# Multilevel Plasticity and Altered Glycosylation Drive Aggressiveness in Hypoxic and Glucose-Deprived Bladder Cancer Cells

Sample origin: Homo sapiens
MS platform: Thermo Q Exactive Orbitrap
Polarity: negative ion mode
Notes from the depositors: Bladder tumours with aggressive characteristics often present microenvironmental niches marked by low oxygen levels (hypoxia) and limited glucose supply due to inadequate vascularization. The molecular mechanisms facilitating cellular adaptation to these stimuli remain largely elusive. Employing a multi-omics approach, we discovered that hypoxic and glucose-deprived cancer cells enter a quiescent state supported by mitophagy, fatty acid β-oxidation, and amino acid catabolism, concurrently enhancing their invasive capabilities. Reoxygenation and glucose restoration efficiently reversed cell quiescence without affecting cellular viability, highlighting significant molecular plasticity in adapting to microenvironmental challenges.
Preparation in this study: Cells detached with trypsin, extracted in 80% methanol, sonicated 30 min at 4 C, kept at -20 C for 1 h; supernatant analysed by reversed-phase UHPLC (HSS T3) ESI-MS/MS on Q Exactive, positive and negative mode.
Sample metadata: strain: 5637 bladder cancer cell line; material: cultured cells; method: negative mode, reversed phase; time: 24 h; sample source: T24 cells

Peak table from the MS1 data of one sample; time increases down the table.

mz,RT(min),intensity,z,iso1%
306.7736,2.50,7.8e4,-,-
236.0444,2.52,1.2e5,-,-
178.9859,2.52,1.1e5,-,-
309.8684,2.52,7.4e4,-,-
161.8420,2.52,6.9e4,-,-
318.9083,2.52,6.0e4,-,-
534.8069,2.54,6.9e4,-,-
324.8802,2.54,6.9e4,-,-
320.9344,2.54,6.0e4,-,-
84.9896,2.57,1.5e5,-,-
240.8302,2.57,7.4e4,-,-
165.0553,2.57,7.2e4,-,-
412.8396,2.57,6.7e4,-,-
167.9727,2.59,4.3e5,-,-
277.0339,2.59,1.7e5,-,-
215.0928,2.59,7.8e4,-,-
257.9551,2.59,7.3e4,-,-
354.9770,2.61,4.0e5,-,-
339.0046,2.61,2.7e5,-,-
343.0263,2.61,2.6e5,-,-
185.0819,2.61,2.1e5,-,-
315.0315,2.61,2.1e5,-,-
213.9641,2.61,1.1e5,-,-
150.9150,2.61,8.1e4,-,-
180.8401,2.61,7.7e4,-,-
328.8369,2.61,5.6e4,-,-
316.8257,2.61,5.6e4,-,-
192.0666,2.63,4.3e5,-,-
326.9047,2.63,7.0e4,-,-
518.8335,2.63,6.4e4,-,-
172.1421,2.63,6.3e4,-,-
212.9583,2.65,8.8e4,-,-
155.0709,2.65,7.3e4,-,-
217.0986,2.65,6.9e4,-,-
313.0797,2.65,6.9e4,-,-
438.8580,2.65,6.4e4,-,-
154.0141,2.65,6.3e4,-,-
392.8481,2.65,6.2e4,-,-
253.0761,2.68,2.6e5,-,-
288.8073,2.68,1.0e5,-,-
